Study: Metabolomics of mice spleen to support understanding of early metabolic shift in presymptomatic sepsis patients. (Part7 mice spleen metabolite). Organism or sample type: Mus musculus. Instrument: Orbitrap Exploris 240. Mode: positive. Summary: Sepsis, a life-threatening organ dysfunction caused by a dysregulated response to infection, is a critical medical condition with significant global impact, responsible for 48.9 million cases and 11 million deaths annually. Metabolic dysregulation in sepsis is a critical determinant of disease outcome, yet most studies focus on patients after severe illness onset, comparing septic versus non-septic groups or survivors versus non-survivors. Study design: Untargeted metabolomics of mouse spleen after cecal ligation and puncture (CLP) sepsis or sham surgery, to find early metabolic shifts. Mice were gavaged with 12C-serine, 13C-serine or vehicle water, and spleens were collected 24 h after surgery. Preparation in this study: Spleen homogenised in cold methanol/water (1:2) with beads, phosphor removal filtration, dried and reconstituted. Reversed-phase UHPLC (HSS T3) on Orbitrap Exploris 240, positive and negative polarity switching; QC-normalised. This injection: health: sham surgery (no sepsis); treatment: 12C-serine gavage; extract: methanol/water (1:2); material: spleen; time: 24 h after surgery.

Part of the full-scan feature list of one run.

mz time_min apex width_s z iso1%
659.150 7.04 1.7e6 3 - -
763.825 7.04 1.5e6 3 2 69
747.819 7.04 1.3e6 3 - -
829.431 7.04 1.2e6 3 - -
829.683 7.04 1.0e6 3 - -
445.288 7.04 8.0e5 3 - -
378.239 7.04 7.6e5 3 - -
549.627 7.04 6.8e5 3 - -
774.815 7.04 6.7e5 5 2 85
819.977 7.04 6.5e5 4 2 89
758.846 7.04 6.4e5 3 2 80
837.666 7.04 5.5e5 3 - -
768.088 7.04 5.3e5 4 - -
376.224 7.04 4.3e5 5 - -
81.873 7.04 3.5e5 3 - -
769.837 7.04 3.0e5 5 - -
803.962 7.05 9.8e5 3 - -
479.229 7.05 9.3e5 3 - -
967.517 7.05 8.3e5 3 - -
967.265 7.05 8.2e5 3 - -
845.432 7.05 8.0e5 3 - -
276.126 7.05 8.0e5 3 - -
730.603 7.05 6.8e5 3 - -
735.328 7.05 5.5e5 5 - -
741.789 7.05 4.7e5 3 - -
803.463 7.05 4.4e5 4 - -
213.110 7.05 3.6e5 3 - -
69.070 7.05 3.5e5 3 - -
893.180 7.05 3.2e5 3 - -
730.693 7.06 9.1e5 4 - -
730.967 7.06 8.7e5 3 - -
803.762 7.06 7.8e5 4 - -
803.861 7.06 7.4e5 3 - -
203.121 7.06 7.2e5 3 - -
730.784 7.06 6.9e5 3 - -
803.663 7.06 6.8e5 6 - -
730.876 7.06 6.7e5 3 - -
816.069 7.06 5.0e5 3 - -
815.870 7.06 4.1e5 3 - -
803.561 7.06 4.0e5 4 2 96
